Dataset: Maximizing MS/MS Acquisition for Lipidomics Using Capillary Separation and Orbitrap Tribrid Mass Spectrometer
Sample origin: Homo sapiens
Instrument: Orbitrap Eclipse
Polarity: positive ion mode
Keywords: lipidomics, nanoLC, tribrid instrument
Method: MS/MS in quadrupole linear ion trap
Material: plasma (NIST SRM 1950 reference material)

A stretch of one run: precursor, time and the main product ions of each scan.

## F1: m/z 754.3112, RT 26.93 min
strong (>30%): 184.0511
medium (5-30%): 185.0730 186.0961 314.3610 315.3030 571.6250
weak (<5%): 86.1161 394.9930 395.9490 573.5710 615.5911

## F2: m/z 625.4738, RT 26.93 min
strong (>30%): 239.0810 513.3870 569.4290
medium (5-30%): 69.0710 82.9720 95.0960 149.0341 167.0300 221.1201 222.0660 225.0081 226.0320 239.9740 294.9491 295.2650 296.0740 299.0610 300.0760 339.2901 369.0091 370.0380 457.2650

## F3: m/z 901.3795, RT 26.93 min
strong (>30%): 142.0360 184.1051 325.0670
medium (5-30%): 86.0701 92.9710 104.0390 119.0591 121.1470 218.9360 244.9790 299.0630 314.2370 324.7130 504.0530 537.1410 741.7560 770.0950 777.4830 782.2320 789.1420 833.8240 842.4191

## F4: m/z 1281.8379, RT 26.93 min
strong (>30%): 184.0530 648.6360
medium (5-30%): 104.1360 163.0040 282.1400 496.3380 545.9320 630.7860 649.1810 666.5140 786.4951 805.7590 903.2911
weak (<5%): 274.1580 292.2880 575.7870 589.9120 631.2281 666.9330 681.9290 813.0060 888.8340

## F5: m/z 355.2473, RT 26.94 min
strong (>30%): 72.9690 91.0441 284.9940
medium (5-30%): 57.0280 109.0740 149.0000 165.0870 249.1930 267.1380 269.0420
weak (<5%): 68.9410 71.0001 85.1060 111.0340 113.0911 123.0320 133.1061 147.0930 151.0520 220.9980 277.1170 303.1530

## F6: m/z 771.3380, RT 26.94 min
strong (>30%): 183.9731
medium (5-30%): 185.0551 316.3250 649.6130
weak (<5%): 86.0540 146.9420 314.3240 315.3890 756.3151

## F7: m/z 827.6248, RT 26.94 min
strong (>30%): 184.0530
medium (5-30%): 73.9500 86.1160 185.0791 186.0651
weak (<5%): 124.9500 164.8981 502.3860 767.6490 768.6740

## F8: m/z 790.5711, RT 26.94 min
strong (>30%): 184.0381
medium (5-30%): 86.0610 185.0311 186.0611 187.0681 314.3460 608.5220 650.6180 732.5370
weak (<5%): 147.0120 163.9961 188.1360 262.2860 748.6970 774.2930

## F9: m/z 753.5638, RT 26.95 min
strong (>30%): 183.9390
weak (<5%): 482.3890 570.6470

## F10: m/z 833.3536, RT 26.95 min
strong (>30%): 184.0461 650.6340 774.5560
medium (5-30%): 74.0320 86.0441 147.0240 628.5961 649.5950
weak (<5%): 87.0830 185.0850 299.0180 341.4230 342.3110 355.1040 356.0130 773.5181

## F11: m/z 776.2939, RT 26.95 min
strong (>30%): 184.0421
medium (5-30%): 86.0950 185.0181 186.0970 387.2921 390.2900 593.4930
weak (<5%): 147.0421 717.6281

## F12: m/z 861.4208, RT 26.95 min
strong (>30%): 102.1151 184.1060
medium (5-30%): 83.0390 87.0680 104.0930 146.9051 184.9911 268.0951 269.1041 284.9890 502.3291 577.3960 578.7950 678.5100 815.5650
weak (<5%): 94.9830 283.8560 284.1590 478.5570 656.5471 717.5231 803.0220

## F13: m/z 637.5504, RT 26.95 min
strong (>30%): 337.2271 338.2380 339.2621 340.2390 525.1780 581.3290 602.5690
medium (5-30%): 68.9960 81.0460 83.1170 95.1080 97.0550 108.9800 121.1290 123.0680 124.0781 135.0791 160.9640 175.0800 184.0540 393.1670 620.5570

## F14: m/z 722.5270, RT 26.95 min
strong (>30%): 146.9120 184.0791 495.3581 551.3721 581.5890 598.5090 607.4610 663.3980
medium (5-30%): 81.0530 185.0801 186.0090 283.2820 292.2420 359.1270 576.3680 576.6901 578.3990 579.5040 580.5930 597.6240 669.6570 679.4030

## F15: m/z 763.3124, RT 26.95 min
strong (>30%): 184.0460 185.0320
medium (5-30%): 186.1351
weak (<5%): 187.1400 286.3280 316.3600 317.3850

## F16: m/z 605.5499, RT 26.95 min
strong (>30%): 67.0111 69.0780 71.0680 81.1090 83.1000 95.0551 97.1091 109.1240 121.0640 135.0860 265.2190
medium (5-30%): 85.0420 95.9790 107.0540 111.1450 123.0500 124.0590 137.1040 149.1060 266.2610 267.3191 341.3990

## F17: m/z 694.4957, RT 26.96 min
strong (>30%): 495.3700 551.3560 570.5660 607.4611 663.5050
medium (5-30%): 183.9420 439.1920 608.1530
weak (<5%): 166.9380 421.1471 552.0380 552.9941 553.6730 560.6421 581.4000 582.5790 638.6800 640.6610

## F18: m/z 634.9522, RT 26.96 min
strong (>30%): 337.2841
medium (5-30%): 81.0481 95.0230 109.0960 263.1920 356.8290 384.7700 426.7531 468.8700 510.8430 553.0480 599.5991 617.5090
weak (<5%): 67.0291 93.0790 121.1460 123.0700 135.0920 245.1640 441.7080 483.9870 525.8850

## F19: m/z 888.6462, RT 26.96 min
strong (>30%): 184.0511 502.3590
medium (5-30%): 86.1040 242.0681 285.9980 506.3191 524.3230 558.2780 580.3970
weak (<5%): 124.9490 153.0700 185.1041 269.1830 281.9651 284.0860 352.0540 447.2371 504.1131 507.0100 507.3940 521.3880 628.6661

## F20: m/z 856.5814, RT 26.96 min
strong (>30%): 184.1060 673.6050
medium (5-30%): 86.0551 146.9980 314.2161 651.3380 651.6440 797.4660 797.8090
weak (<5%): 102.0951 104.0401 123.0421 184.8950 242.9521 272.0960 281.9060 464.2961 502.2171 511.3441 513.3760 527.1381 810.6440

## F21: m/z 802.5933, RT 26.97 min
strong (>30%): 184.0920
medium (5-30%): 86.0361 185.1240 186.1280 619.4130 743.4930
weak (<5%): 146.9420 502.2711

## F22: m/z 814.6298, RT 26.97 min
strong (>30%): 183.9980
medium (5-30%): 86.0871 185.0381 186.1080 633.5440 757.5480
weak (<5%): 124.9911 146.9680 187.0650

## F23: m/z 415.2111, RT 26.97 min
strong (>30%): 119.0151 120.0260
medium (5-30%): 91.0901 129.0070 151.0030 346.0110
weak (<5%): 71.0360 73.0500 85.0430 101.0690 111.0360 123.0910 135.0870 147.0110 151.9261 176.9951 202.0550 216.0530 345.0100

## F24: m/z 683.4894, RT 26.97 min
strong (>30%): 497.4520 498.3040 553.3890 554.3060 610.3981 666.5001
medium (5-30%): 184.1301 225.0370 228.1350 264.2421 265.2431 441.3851 496.2461 497.1160 552.2711 571.2300 609.4531 612.4570
weak (<5%): 221.1330 301.1220 354.3110 496.7900

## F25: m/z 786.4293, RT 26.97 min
strong (>30%): 183.8350
medium (5-30%): 524.3890
weak (<5%): 104.8570 502.4060 506.4730 603.5891

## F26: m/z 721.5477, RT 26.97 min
strong (>30%): 184.0611 580.5430 597.5610
medium (5-30%): 146.9770 185.0251 575.3481 578.6281 579.5280
weak (<5%): 70.9710 83.0920 95.0630 109.1410 135.1240 137.0860 186.0250 266.2650 575.7160 581.0991

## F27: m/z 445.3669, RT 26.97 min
strong (>30%): 149.1221 203.1710 204.1541 359.0310
medium (5-30%): 56.9471 71.0820 73.0301 91.0240 121.0911 139.0910 140.1220 166.9951 185.0771 186.0961 225.0630 239.0990 240.0411 324.9220 333.1190 341.0400 389.1010 445.3611

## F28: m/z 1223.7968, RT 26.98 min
strong (>30%): 146.8870 224.2390 236.2051 250.2471 502.3400 590.3671 590.6680 625.4640
medium (5-30%): 86.0650 104.1200 120.9631 125.0590 273.9880 282.2790 365.0800 503.2420 503.8760 519.6680 572.5000 572.8700 653.6630 855.5190

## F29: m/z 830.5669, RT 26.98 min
strong (>30%): 648.6340 772.5961
medium (5-30%): 86.0161 147.0120 184.1010
weak (<5%): 608.6340 626.6320 649.2950

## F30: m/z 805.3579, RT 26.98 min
strong (>30%): 184.0280 496.3040 552.3530 608.4481 622.5291 746.5010
medium (5-30%): 86.0300 142.0390 146.9310 440.2411 495.3091 551.2620 600.4750 607.4290 621.5231 664.5250
weak (<5%): 143.0310 185.0750 314.3871 607.9771 623.3490 663.4471
